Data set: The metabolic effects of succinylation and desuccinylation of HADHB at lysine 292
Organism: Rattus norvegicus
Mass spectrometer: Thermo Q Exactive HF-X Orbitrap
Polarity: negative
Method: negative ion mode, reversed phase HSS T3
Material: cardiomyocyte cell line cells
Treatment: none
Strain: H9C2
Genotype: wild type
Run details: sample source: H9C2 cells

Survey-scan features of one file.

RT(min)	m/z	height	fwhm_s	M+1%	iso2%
8.65	446.376	1.8e6	5	40	-
8.65	368.262	7.8e5	9	-	-
8.65	94.004	7.4e5	12	-	-
8.65	170.046	7.0e5	7	-	-
8.65	112.051	6.3e5	4	-	-
8.65	132.020	5.7e5	5	-	-
8.65	727.543	5.2e5	4	-	-
8.65	96.008	5.0e5	18	-	-
8.67	319.240	5.9e6	5	22	31
8.67	297.242	2.5e6	13	17	-
8.67	383.190	2.1e6	4	28	-
8.67	487.290	1.3e6	20	-	-
8.67	136.891	1.2e6	11	-	-
8.67	136.050	9.6e5	24	-	-
8.67	282.018	8.2e5	5	-	-
8.67	119.975	7.5e5	18	-	-
8.67	384.294	7.2e5	9	-	-
8.67	357.302	6.1e5	7	-	-
8.67	659.039	4.6e5	9	-	-
8.67	230.986	4.6e5	15	-	-
8.68	343.285	2.4e6	6	25	-
8.68	301.015	1.2e6	9	-	-
8.68	309.244	9.3e5	7	-	-
8.68	495.351	8.9e5	5	-	-
8.68	284.517	8.4e5	6	-	-
8.68	560.436	6.4e5	7	-	-
8.68	146.996	5.2e5	9	-	-
8.68	395.291	5.0e5	6	-	-
8.68	795.149	4.7e5	7	-	-
8.69	774.535	3.2e6	12	-	-
8.69	134.893	3.1e6	9	-	-
8.69	776.553	1.2e6	8	-	-
8.69	719.147	8.6e5	5	-	-
8.69	489.358	7.0e5	3	-	-
8.69	135.894	4.8e5	6	-	-
8.71	356.263	6.0e6	9	23	-
8.71	370.278	1.7e6	8	-	-
8.71	377.281	1.5e6	3	-	-
8.71	625.579	1.1e6	3	-	-
8.71	546.419	8.3e5	9	-	-
8.71	298.048	8.1e5	4	-	-
8.71	721.149	7.6e5	3	-	-
8.71	165.018	6.7e5	25	-	-
8.71	447.063	5.6e5	23	-	-
8.72	574.496	2.0e6	5	-	-
8.72	329.268	8.1e5	7	-	-
8.73	157.051	4.7e6	5	-	-
8.73	92.024	3.7e6	6	-	-
8.73	171.066	2.7e6	6	-	-
8.73	182.988	2.0e6	5	-	-
8.73	124.050	1.7e6	5	-	-
8.73	379.319	1.3e6	7	-	-
8.74	287.993	7.0e6	3	-	-
8.74	367.358	7.0e6	3	-	-
8.74	112.936	6.9e6	5	-	-
8.74	598.538	6.6e6	4	-	-
8.74	776.560	6.0e6	7	40	-
8.74	775.540	5.5e6	3	-	-
8.74	821.532	5.2e6	3	43	-
8.74	134.864	5.1e6	7	-	-
8.74	132.866	4.9e6	8	-	-
8.74	793.500	4.6e6	4	59	-
8.74	719.488	4.5e6	4	-	-
8.74	797.526	4.4e6	5	-	-
8.74	463.283	4.3e6	9	25	-
8.74	720.494	4.3e6	5	59	-
8.74	700.531	3.5e6	8	-	-
8.74	401.327	3.5e6	3	-	-
8.74	474.360	3.5e6	5	-	-
8.74	767.547	3.4e6	7	57	-
8.74	421.368	3.3e6	2	-	-
8.74	444.313	3.2e6	8	-	-
8.74	716.525	3.0e6	7	-	-
8.74	94.980	2.9e6	4	-	-
8.74	817.502	2.8e6	3	-	-
8.74	437.264	2.7e6	5	-	-
8.74	737.537	2.7e6	10	-	-
8.74	796.523	2.5e6	3	-	-
8.74	295.263	2.2e6	3	-	-
8.74	418.297	2.1e6	10	-	-
8.74	237.091	2.1e6	4	-	-
8.74	843.513	2.0e6	3	-	-
8.74	698.516	1.8e6	6	-	-
8.74	299.025	1.6e6	6	-	-
8.74	297.278	1.6e6	2	-	-
8.74	371.064	1.5e6	6	-	-
8.74	136.862	1.4e6	8	-	-
8.74	225.024	1.1e6	5	-	-
8.74	407.256	9.1e5	2	-	-
8.74	728.555	7.1e5	6	-	-
8.74	447.335	6.5e5	3	-	-
8.76	299.006	6.8e6	2	-	-
8.76	201.024	6.5e6	3	-	-
8.76	316.978	4.6e6	3	-	-
8.76	127.000	4.0e6	2	-	-
8.76	703.550	2.7e6	3	-	-
8.76	736.526	2.2e6	5	-	-
8.76	726.543	2.0e6	7	41	-
8.76	390.268	1.9e6	4	-	-
8.76	318.974	1.7e6	3	-	-
8.76	102.019	1.2e6	10	-	-
8.76	243.062	1.2e6	16	-	-
8.76	452.278	1.1e6	5	-	-
8.76	380.320	1.0e6	9	-	-
8.76	672.500	5.7e5	8	-	-
8.77	311.167	6.0e6	4	17	-
8.77	459.227	4.2e6	3	-	-
8.77	269.249	4.1e6	13	20	-
8.77	457.226	3.9e6	3	-	-
8.77	230.979	3.6e6	4	-	-
8.77	570.285	3.1e6	6	-	-
8.77	500.276	3.1e6	5	-	-
8.77	211.928	1.6e6	3	-	-
8.77	374.990	1.6e6	2	-	-
8.77	461.219	1.6e6	3	-	-
8.77	306.077	1.4e6	11	-	-
8.77	293.179	1.1e6	5	-	-
8.77	104.034	1.1e6	14	-	-
8.77	760.518	1.0e6	9	-	-
8.77	279.232	9.9e5	16	-	-
8.77	297.152	9.4e5	4	-	-
8.77	506.324	7.1e5	7	-	-
8.78	844.606	6.0e6	7	57	-
8.78	792.570	5.1e6	6	47	15
8.78	816.576	4.9e6	6	49	-
8.78	582.375	4.7e6	6	31	-
8.78	840.577	4.2e6	5	47	-
8.78	766.540	3.9e6	7	-	-
8.78	210.927	3.5e6	35	-	-
8.78	742.539	2.9e6	8	29	-
8.78	764.528	2.8e6	8	44	-
8.78	744.552	2.8e6	7	-	-
8.78	478.294	2.6e6	9	36	-
8.78	866.593	2.0e6	5	-	-
8.78	778.562	2.0e6	8	41	-
8.78	868.609	1.9e6	7	-	-
8.78	389.289	1.9e6	16	-	-
8.78	496.268	1.8e6	5	-	-
8.78	212.927	1.3e6	7	-	-
8.78	762.515	1.2e6	5	65	-
8.78	788.535	1.2e6	6	-	-
8.78	508.342	1.2e6	4	-	-
8.78	830.593	1.2e6	4	-	-
8.78	864.571	1.1e6	5	-	-
8.78	805.577	1.1e6	4	65	-
8.78	702.536	9.9e5	4	-	-
8.78	151.025	9.8e5	13	-	-
8.78	508.268	9.6e5	7	-	-
8.78	494.252	9.6e5	6	-	-
8.78	207.933	9.6e5	4	-	-
8.78	554.347	9.2e5	7	-	-
8.78	303.232	9.0e5	11	-	-
8.78	753.564	8.8e5	4	-	-
8.78	717.525	8.4e5	7	-	-
8.78	870.620	8.2e5	3	-	-
8.78	314.946	6.3e5	23	-	-
8.79	118.050	5.6e6	33	-	-
8.79	135.030	3.3e6	16	-	-
8.79	789.618	2.4e6	6	-	-
8.79	842.595	2.3e6	6	-	-
8.79	687.546	2.2e6	7	43	-
8.79	183.004	2.2e6	28	-	-
8.79	847.631	1.4e6	8	-	-
8.79	240.969	1.4e6	10	-	-
8.79	435.250	8.3e5	8	-	-
8.81	115.058	9.4e5	21	-	-
8.81	832.601	8.4e5	4	-	-
8.81	738.536	6.9e5	6	-	-
8.81	485.682	5.6e5	5	-	-
8.82	186.882	1.7e6	30	-	-
8.82	461.368	1.1e6	8	-	-
8.82	163.092	6.9e5	17	-	-
8.82	253.092	6.5e5	21	-	-
8.82	84.620	6.3e5	6	-	-
8.82	569.270	6.1e5	6	-	-
8.82	188.880	5.3e5	24	-	-
8.82	271.228	5.1e5	17	-	-
8.82	244.964	4.7e5	8	-	-
8.83	164.071	5.1e6	22	-	-
8.83	184.885	3.2e6	32	-	-
8.83	346.054	1.5e6	26	-	-
8.83	323.027	8.9e5	19	-	-
8.83	192.880	8.8e5	5	-	-
8.83	194.877	7.8e5	5	-	-
8.83	242.966	7.1e5	8	-	-
8.83	799.536	5.6e5	9	-	-
8.83	196.875	4.8e5	3	-	-
8.84	102.055	1.2e6	39	-	-
8.84	133.050	4.8e5	34	-	-
8.84	103.002	4.7e5	33	-	-
8.86	170.833	1.5e6	7	-	-
8.86	326.109	9.9e5	50	-	-
8.86	267.233	7.7e5	22	-	-
8.86	119.946	7.4e5	14	-	-
8.86	137.986	6.8e5	10	-	-
8.87	172.830	9.0e5	8	-	-
8.87	255.029	5.8e5	38	-	-
8.88	168.836	8.4e5	8	-	-
8.88	148.043	7.6e5	21	-	-
8.88	255.822	6.8e5	7	-	-
8.88	165.074	6.2e5	21	-	-
8.88	257.819	5.1e5	8	-	-
8.88	242.220	4.8e5	13	-	-
8.89	177.912	4.0e6	6	-	-
8.89	195.810	2.5e6	5	-	-
8.89	143.990	9.2e5	19	-	-
8.89	219.854	6.2e5	11	-	-
8.89	242.175	5.3e5	33	-	-
8.89	176.884	4.6e5	4	-	-
8.91	146.965	5.0e6	15	-	-
8.91	99.925	3.0e6	9	-	-
8.91	134.893	2.6e6	7	-	-
8.91	197.808	2.3e6	7	-	-
8.91	179.909	1.5e6	4	-	-
8.91	216.853	1.3e6	6	-	-
8.91	199.804	1.3e6	8	-	-
8.91	153.868	1.1e6	5	-	-
8.91	548.957	9.4e5	23	-	-
8.91	136.891	8.3e5	7	-	-
8.91	156.943	8.2e5	7	-	-
8.91	174.886	7.2e5	11	-	-
8.91	199.962	7.2e5	6	-	-
8.91	198.931	6.9e5	14	-	-
8.91	161.913	6.7e5	4	-	-
8.91	155.865	6.3e5	5	-	-
8.91	221.852	6.0e5	8	-	-
8.92	118.926	4.7e6	22	-	-
8.92	115.920	7.7e5	6	-	-
8.92	141.935	6.2e5	10	-	-
8.92	181.946	5.3e5	22	-	-
8.93	196.894	2.8e6	32	-	-
8.93	156.924	7.2e5	22	-	-
8.93	203.886	4.7e5	16	-	-
8.94	547.958	5.9e6	26	-	-
8.94	294.481	2.8e6	17	-	-
8.94	549.953	5.1e5	16	-	-
8.96	282.966	2.3e6	20	-	-
8.97	332.899	9.7e5	22	-	-
8.97	254.959	9.4e5	53	-	-
8.97	627.920	5.2e5	22	-	-
8.98	140.994	1.6e6	45	-	-
8.98	225.933	7.2e5	25	-	-
8.99	181.009	6.6e6	38	-	-
8.99	235.949	1.2e6	21	-	-
8.99	96.976	8.3e5	11	-	-
8.99	290.933	7.2e5	12	-	-
8.99	201.888	5.5e5	21	-	-
9.00	160.841	4.8e6	45	-	-
9.00	273.474	1.8e6	20	-	-
9.00	87.044	8.1e5	16	-	-
9.00	523.943	7.4e5	25	-	-
9.02	162.838	4.3e6	52	-	-
9.02	213.017	6.4e5	26	-	-
9.02	208.914	4.9e5	20	-	-
9.04	790.549	8.1e5	5	-	-
9.04	268.868	4.7e5	25	-	-
9.04	260.974	4.6e5	16	-	-
9.06	187.860	2.8e6	20	-	-
9.06	189.857	1.7e6	21	-	-
9.06	406.936	6.9e5	23	-	-
9.06	165.018	5.6e5	30	-	-
9.06	218.959	4.9e5	41	-	-
9.07	524.929	1.9e6	29	-	-
9.07	211.905	9.0e5	16	-	-
9.07	178.920	7.0e5	37	-	-
9.08	212.910	8.9e5	60	-	-
9.08	506.917	5.3e5	17	-	-
9.09	236.887	4.7e5	25	-	-
9.09	224.839	4.6e5	32	-	-
9.11	313.457	8.9e5	22	-	-
9.11	289.009	8.7e5	25	-	-
9.11	230.868	8.1e5	26	-	-
9.12	292.913	1.1e6	34	-	-
9.12	301.943	6.2e5	25	-	-
9.13	310.834	8.2e5	18	-	-
9.13	309.458	6.7e5	14	-	-
9.13	384.870	5.8e5	26	-	-
9.13	197.894	4.7e5	11	-	-
9.15	222.842	6.5e5	26	-	-
9.15	422.931	6.0e5	17	-	-
9.17	164.835	1.7e6	34	-	-
9.17	364.926	9.6e5	32	-	-
9.18	308.887	9.6e5	35	-	-
9.18	188.862	7.8e5	28	-	-
9.18	206.934	5.9e5	34	-	-
9.18	248.866	5.5e5	20	-	-
9.18	200.954	5.2e5	20	-	-
9.18	244.897	4.8e5	28	-	-
9.19	261.961	1.4e6	27	-	-
9.19	96.975	1.0e6	7	-	-
9.19	214.905	4.8e5	29	-	-
9.21	214.879	9.2e5	16	-	-
9.21	159.878	5.6e5	30	-	-
9.22	186.864	2.7e6	38	-	-
9.22	284.842	8.1e5	26	-	-
9.22	392.416	6.8e5	27	-	-
9.22	119.038	5.2e5	7	-	-
9.23	308.957	1.5e6	34	-	-
9.24	302.533	8.9e5	33	-	-
9.25	210.909	6.6e6	46	-	-
9.25	138.998	1.6e6	50	-	-
9.25	283.454	6.5e5	45	-	-
9.27	576.906	5.9e5	18	-	-
9.28	270.931	1.6e6	38	-	-
9.28	252.490	1.1e6	20	-	-
9.32	106.040	2.5e6	17	-	-
9.35	271.939	4.7e5	41	-	-
9.37	85.003	7.6e5	13	-	-
9.37	92.010	5.3e5	7	-	-
9.39	89.995	5.8e5	9	-	-
9.39	216.976	4.5e5	29	-	-
9.48	242.220	6.2e5	19	-	-
9.53	85.028	1.0e6	47	-	-
9.53	96.976	8.2e5	17	-	-
9.69	136.051	7.6e5	5	-	-
9.86	89.019	8.9e5	7	-	-
